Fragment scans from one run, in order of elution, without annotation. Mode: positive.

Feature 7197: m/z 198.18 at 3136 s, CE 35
66.79  188
68.88  500
70.92  85
71.82  177
78.90  255
80.86  528
82.93  981
84.94  100
85.93  171
92.85  515
94.85  552
95.98  71
96.88  999
99.89  380
107.00  568
108.92  141
110.87  442
113.96  295
120.96  746
124.99  250
128.08  284
135.07  97
137.79  100
138.94  67
156.00  107
163.13  188
180.07  222
181.11  102

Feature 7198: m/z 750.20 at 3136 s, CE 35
401.68  469
527.31  613
595.01  178
612.84  999
659.78  976
688.18  434
703.63  503
710.51  993
715.49  300
731.91  851

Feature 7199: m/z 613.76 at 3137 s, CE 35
175.78  145
221.04  221
223.34  124
294.93  96
305.62  703
306.52  123
307.54  999
320.52  274
327.14  238
350.42  329
397.26  304
415.26  282
426.28  222
432.19  112
455.37  490
473.02  217
475.11  221
484.14  559
486.88  270
490.11  461
510.16  215
567.31  203
568.09  129
568.75  359
579.25  341
595.70  544
596.63  319
613.61  728

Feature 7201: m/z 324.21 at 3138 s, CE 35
268.15  999

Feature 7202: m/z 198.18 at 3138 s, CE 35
66.83  125
68.80  473
70.99  148
71.96  165
78.81  280
80.88  515
82.91  999
84.96  102
85.93  218
92.96  311
94.98  426
96.20  93
96.97  910
99.81  248
106.87  543
108.96  122
109.96  97
110.86  340
113.92  239
121.00  629
124.96  218
127.87  211
135.05  119
142.08  133
156.21  174
163.08  155
180.02  239
181.03  127

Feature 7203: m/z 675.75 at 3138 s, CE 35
327.26  43
365.48  215
500.69  126
503.95  58
527.71  109
562.32  68
570.28  300
578.48  100
587.15  202
592.95  79
621.09  69
628.98  169
629.58  84
630.23  123
634.07  204
640.21  301
657.07  999
659.75  67

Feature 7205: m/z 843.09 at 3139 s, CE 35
767.63  193
807.19  657
821.02  991
822.94  122
824.29  999
833.34  427
843.43  292

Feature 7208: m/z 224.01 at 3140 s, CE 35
182.84  999
200.76  77
206.09  60
207.14  123
208.04  61

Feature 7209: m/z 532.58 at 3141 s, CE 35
264.02  34
276.22  113
282.32  999
287.12  118
308.50  33
309.31  75
336.48  34
339.49  72
378.73  62
403.03  61
406.78  81
420.50  31
433.57  40
453.68  39
460.73  61
461.97  46
472.99  39
489.14  99
490.75  32
496.24  80
504.19  62
508.35  61
513.84  205
514.99  652
532.81  97

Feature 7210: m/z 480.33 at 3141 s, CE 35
148.19  112
222.01  35
228.16  63
263.78  47
284.38  43
292.59  44
313.15  140
323.06  41
336.33  82
355.26  63
368.24  40
378.66  34
397.37  38
402.51  309
417.41  158
435.10  136
438.99  145
444.09  118
445.28  142
449.16  285
450.30  60
452.15  136
454.66  37
459.19  134
461.39  34
462.36  999
463.15  180

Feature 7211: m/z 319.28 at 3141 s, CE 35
116.94  164
120.98  69
132.99  85
139.20  53
140.85  181
151.14  104
158.91  46
161.08  48
179.10  999
191.15  44
198.71  263
248.37  47
256.87  208
263.34  49
273.28  127
275.03  89
277.75  311
278.79  76
283.23  88
284.15  120
286.80  125
291.18  55
298.37  193
299.16  55
301.01  670
302.07  329
302.72  44
310.50  119

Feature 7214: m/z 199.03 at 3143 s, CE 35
66.83  149
68.93  368
70.94  119
71.88  161
80.86  398
82.90  703
83.98  110
85.92  168
92.90  289
94.95  340
96.07  204
96.87  440
98.01  216
99.97  356
106.89  462
110.83  404
113.94  329
120.99  380
122.22  115
124.84  130
128.07  117
134.98  115
157.25  190
157.96  999
162.98  182
171.11  116
180.20  146
180.97  334

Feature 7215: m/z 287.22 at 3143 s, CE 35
108.85  37
122.93  74
134.87  44
145.03  102
159.11  66
160.54  84
175.01  44
177.10  67
189.03  41
191.30  54
199.11  39
201.25  39
213.08  120
223.01  69
225.06  73
227.35  44
230.88  47
242.07  86
244.52  62
245.41  122
246.02  334
251.09  115
255.26  69
259.35  110
269.11  999
270.17  70
271.18  51
287.10  51

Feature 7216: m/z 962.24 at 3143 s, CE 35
399.20  71
649.53  335
920.65  357
925.67  216
944.34  999
961.88  542

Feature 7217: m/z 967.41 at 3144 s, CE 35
577.11  200
683.62  59
686.99  182
929.48  122
943.79  999
948.23  143

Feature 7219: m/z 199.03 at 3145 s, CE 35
66.82  269
68.90  523
70.99  170
71.86  159
76.84  198
78.94  244
80.89  382
82.87  965
83.83  245
92.92  462
94.94  589
95.93  206
96.88  999
100.01  316
106.93  662
108.96  201
110.98  779
113.92  343
121.01  756
124.89  234
128.01  208
134.99  190
156.13  180
157.23  217
157.88  999
162.97  242
180.22  246
181.06  610

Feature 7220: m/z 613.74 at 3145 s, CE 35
200.16  378
233.21  145
306.29  320
307.47  704
318.34  136
369.14  327
415.43  293
454.65  337
455.76  195
465.13  227
471.19  258
472.83  186
474.24  151
491.10  136
495.91  191
522.10  318
530.89  137
536.61  198
559.83  292
567.26  206
569.19  168
571.80  938
576.48  397
577.94  156
583.37  303
596.09  999
601.68  276
613.68  310

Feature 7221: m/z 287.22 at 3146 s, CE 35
100.94  39
107.00  40
111.11  40
123.08  39
149.09  78
163.09  50
171.05  73
175.00  60
184.93  63
189.12  62
191.18  70
197.16  41
199.12  119
213.10  39
223.06  47
225.04  76
226.21  42
227.05  71
228.86  54
231.24  79
241.05  123
245.87  450
252.17  63
255.16  50
259.20  57
269.12  999
270.33  49
274.76  42

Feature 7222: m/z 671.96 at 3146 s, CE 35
203.09  61
259.33  75
265.24  82
270.89  118
290.97  176
308.22  74
341.01  84
355.97  122
371.19  295
415.52  131
442.14  142
513.19  310
523.93  177
563.32  322
596.12  99
625.46  159
626.88  395
627.56  136
631.07  216
635.84  227
642.33  98
653.28  999
654.04  74
655.20  711
657.66  234
663.44  394
670.18  183
671.63  330

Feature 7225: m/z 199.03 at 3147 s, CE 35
66.79  204
68.80  525
71.94  212
78.83  205
80.88  456
81.90  139
82.91  901
83.96  180
85.95  220
92.90  454
94.97  507
96.87  999
97.95  248
99.94  389
106.99  549
110.92  709
113.94  254
120.93  458
124.95  313
127.99  301
129.05  144
138.85  192
142.10  190
157.05  210
157.90  970
163.16  141
169.05  143
181.06  730

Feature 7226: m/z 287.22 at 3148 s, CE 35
118.94  71
135.17  49
137.21  52
148.94  57
163.02  98
185.19  32
199.05  80
203.05  62
213.13  69
215.13  39
224.93  159
227.08  52
229.07  48
231.18  76
241.01  50
243.34  71
244.06  39
245.32  77
245.98  455
251.06  32
255.03  75
256.48  35
259.08  68
269.08  999
269.95  56
273.18  34
278.23  35

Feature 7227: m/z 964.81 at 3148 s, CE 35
625.08  610
922.32  655
944.63  874
957.74  999
964.89  663

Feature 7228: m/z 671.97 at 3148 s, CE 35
219.16  91
220.78  128
255.20  70
265.06  46
309.47  55
397.14  235
411.20  36
412.32  999
455.37  204
464.47  128
466.76  156
499.13  75
513.10  70
526.27  51
529.47  242
530.36  266
544.31  56
607.58  86
623.04  75
626.04  474
627.65  61
633.86  74
636.15  109
651.36  261
653.21  578
653.87  114
654.59  283
663.01  355

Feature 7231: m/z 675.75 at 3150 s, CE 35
293.48  277
314.75  171
322.32  558
323.57  331
335.34  312
459.36  866
475.38  545
499.51  202
501.56  140
536.21  166
539.13  317
543.94  121
549.12  215
563.62  270
575.28  227
617.68  999
628.40  289
630.57  64
656.65  125
658.35  224

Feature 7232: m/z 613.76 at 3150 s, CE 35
252.25  164
263.33  350
283.07  199
289.05  141
305.36  160
307.43  691
308.36  289
349.08  289
349.96  122
353.07  209
386.96  167
397.04  217
415.47  212
436.38  299
455.27  122
499.93  168
518.24  148
545.18  305
549.50  150
557.68  136
567.56  113
568.38  269
570.32  221
576.88  206
593.94  141
595.43  999
604.29  120
613.58  223

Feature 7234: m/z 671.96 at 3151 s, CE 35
284.46  90
308.97  283
362.55  81
370.27  174
371.15  123
388.55  73
395.15  355
405.76  101
415.38  219
431.66  241
473.48  193
492.48  140
527.66  98
528.98  81
534.42  81
583.25  216
594.11  132
607.01  999
612.05  259
626.08  174
627.70  239
636.45  123
639.60  735
643.21  74
653.11  175
654.22  73
654.84  245
662.81  411

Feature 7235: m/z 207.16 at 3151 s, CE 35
88.91  220
107.00  33
132.98  477
144.96  339
150.94  999
165.02  72
165.94  44
189.02  155

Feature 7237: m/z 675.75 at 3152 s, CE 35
221.09  401
290.95  382
317.89  314
319.24  414
365.51  337
422.01  767
543.45  462
549.95  398
563.10  622
576.54  461
577.87  670
598.66  186
617.03  382
629.60  371
640.11  999
640.78  186
645.23  252
657.18  250
658.36  467

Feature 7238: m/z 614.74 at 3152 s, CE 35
184.06  107
286.07  130
305.35  153
307.50  999
308.80  573
323.09  191
327.30  254
333.38  108
358.54  366
371.29  141
381.13  147
392.14  155
409.01  246
415.09  269
451.40  139
455.16  342
482.63  160
486.48  215
487.87  203
515.31  224
536.46  223
558.55  104
569.28  126
571.06  260
573.22  110
596.67  291
597.51  157
600.82  187

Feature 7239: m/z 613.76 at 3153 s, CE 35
220.79  164
237.39  208
283.26  129
284.68  286
305.39  203
306.35  290
307.26  669
308.21  383
309.23  285
310.40  174
349.32  421
366.37  588
371.33  216
415.10  340
455.07  328
500.99  309
519.62  157
521.17  129
537.83  122
540.16  288
568.34  112
572.98  133
576.91  244
582.69  227
586.77  119
595.15  489
595.85  999
604.46  164

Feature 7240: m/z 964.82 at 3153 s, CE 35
685.55  287
757.53  626
876.22  318
891.75  642
907.28  208
934.69  350
947.47  559
955.99  389
964.48  999

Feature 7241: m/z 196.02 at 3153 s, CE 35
82.74  53
83.77  35
94.81  57
95.97  30
107.19  34
119.12  47
135.96  60
137.73  343
138.95  482
148.87  39
151.93  70
154.69  999
160.98  81
165.82  37
168.04  188
172.78  48
175.23  284
178.12  219
181.01  35
184.14  72
187.01  107

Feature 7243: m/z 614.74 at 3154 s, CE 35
176.98  305
192.96  212
205.24  192
226.95  191
235.69  235
236.94  156
271.15  290
305.42  312
307.34  999
308.34  266
357.19  290
367.50  266
371.10  196
380.63  157
399.06  179
438.90  229
441.16  251
527.53  193
554.27  274
555.31  200
569.03  279
570.83  229
585.26  155
586.71  240
595.95  585
596.97  794
599.06  168
605.78  334

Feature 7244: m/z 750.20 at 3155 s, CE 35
640.63  209
689.49  179
705.69  251
714.16  821
731.66  999
733.12  386
733.86  317
750.30  469

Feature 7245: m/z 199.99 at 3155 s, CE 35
97.95  47
122.07  33
158.80  999
182.02  54

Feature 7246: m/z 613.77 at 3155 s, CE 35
280.81  211
305.18  311
306.29  154
307.46  999
308.96  294
343.86  240
350.55  269
371.24  409
398.98  148
403.01  330
410.83  293
445.20  951
455.07  290
465.15  376
473.37  415
514.48  343
517.16  320
556.21  248
558.24  168
561.24  233
567.87  156
570.15  210
576.19  313
582.13  172
592.76  228
594.85  903
595.97  262
596.70  145

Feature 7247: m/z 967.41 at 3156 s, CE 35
595.47  192
679.84  56
683.45  93
921.47  183
928.57  258
949.07  108
967.66  999

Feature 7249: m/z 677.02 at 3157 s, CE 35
336.08  145
476.55  210
614.69  641
630.88  945
634.69  978
638.99  673
641.12  282
645.07  675
658.95  999
660.22  329
668.74  384

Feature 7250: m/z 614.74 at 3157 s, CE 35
216.21  606
285.61  274
299.28  311
307.49  999
308.43  355
333.50  303
350.28  652
356.94  216
381.02  805
397.22  328
410.87  213
415.31  742
455.98  371
457.27  357
479.29  320
500.78  605
507.04  302
534.09  309
540.24  314
568.22  224
569.23  369
579.40  241
583.08  204
584.23  346
593.84  251
596.11  569
597.02  430
614.66  904

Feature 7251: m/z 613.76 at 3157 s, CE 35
222.95  165
257.06  154
305.33  433
306.32  190
307.32  363
308.33  999
332.86  205
349.49  291
371.28  158
397.15  460
408.98  226
415.23  690
443.18  212
455.22  989
473.28  957
483.43  409
488.89  233
490.74  159
498.12  233
525.50  228
551.91  719
567.38  819
568.49  564
592.97  372
593.62  156
595.43  563
596.66  400
613.58  817

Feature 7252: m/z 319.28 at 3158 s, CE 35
116.96  173
138.84  171
140.44  54
141.05  97
151.09  136
160.56  58
163.40  56
179.08  999
189.25  47
192.86  80
198.85  68
212.46  41
219.10  67
221.16  68
234.87  106
237.03  99
248.09  117
256.88  206
258.92  196
273.03  209
273.96  77
277.11  53
277.86  73
284.06  37
287.98  52
290.95  99
301.08  921
302.06  81

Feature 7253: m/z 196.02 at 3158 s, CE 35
88.69  43
95.01  40
120.95  44
136.86  37
138.04  172
139.01  411
149.11  37
151.78  63
154.88  999
161.08  57
168.05  70
175.38  77
178.09  154
184.34  31

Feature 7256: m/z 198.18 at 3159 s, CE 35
66.94  139
68.91  352
70.92  100
71.94  136
78.93  150
80.86  355
82.84  817
84.94  62
85.93  179
92.85  400
94.92  458
96.86  999
99.92  386
106.90  516
108.90  87
109.97  58
110.93  359
113.97  225
120.99  447
123.12  87
124.05  66
125.08  163
128.06  229
135.07  117
139.08  108
156.10  103
163.09  125
180.04  298

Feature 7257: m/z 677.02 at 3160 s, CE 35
349.01  87
358.16  155
367.61  228
434.88  162
437.14  122
501.05  244
561.31  249
568.57  270
581.02  140
630.20  140
632.98  190
640.75  140
658.56  999
659.38  301

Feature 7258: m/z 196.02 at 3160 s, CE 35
90.03  46
94.83  67
96.83  34
134.04  122
135.84  49
137.91  147
138.98  361
148.93  56
149.88  33
151.94  91
154.82  999
160.97  34
168.08  137
173.13  40
175.23  112
178.02  270
179.03  82
184.10  165
186.81  38
196.17  34

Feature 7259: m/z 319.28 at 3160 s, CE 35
116.89  207
122.76  86
138.98  86
140.90  173
150.98  195
179.03  794
182.96  81
198.68  370
214.10  63
219.87  75
237.29  54
243.02  123
249.27  56
256.70  86
257.32  95
261.09  109
263.20  92
270.02  107
273.09  384
274.98  112
277.38  235
278.06  317
278.87  82
283.09  300
298.29  211
301.02  999
302.08  142
310.33  97

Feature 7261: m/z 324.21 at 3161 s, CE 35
212.11  31
268.12  999

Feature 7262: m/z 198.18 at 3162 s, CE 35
66.85  162
68.89  358
70.95  117
71.88  158
78.94  205
80.94  452
82.90  999
84.89  89
85.90  182
92.91  409
94.96  603
96.25  79
97.01  800
99.96  375
106.88  467
108.98  112
110.96  346
114.02  271
120.98  539
123.93  93
125.03  147
127.95  281
134.93  125
139.02  80
156.02  170
163.09  122
180.11  244
181.09  86

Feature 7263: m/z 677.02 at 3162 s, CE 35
232.99  391
307.25  637
439.06  295
469.29  478
470.02  108
473.63  123
484.61  285
518.03  305
523.46  172
528.92  269
547.85  241
568.86  241
571.46  172
596.91  999
617.43  483
622.42  172
629.79  91
633.55  252
640.38  371
657.77  285
658.73  618
659.54  877
663.28  353
676.75  403
677.38  477

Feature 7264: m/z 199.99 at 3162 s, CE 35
96.94  32
158.78  999
181.36  31
182.03  62

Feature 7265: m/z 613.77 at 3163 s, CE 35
176.92  419
209.14  300
251.69  409
305.24  606
306.18  935
307.28  885
308.83  250
310.37  245
328.18  171
349.38  775
350.29  295
358.03  255
414.94  160
425.38  139
445.42  242
455.17  999
473.25  130
514.05  172
516.94  973
539.92  260
555.34  165
558.66  175
568.50  376
572.01  205
584.35  639
595.27  717
596.18  357
613.97  851

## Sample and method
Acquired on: LTQ-FT (Thermo Fisher Scientific)
Sample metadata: blank or medium control
Data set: LC-MS analysis of 15 vegetables and fruits
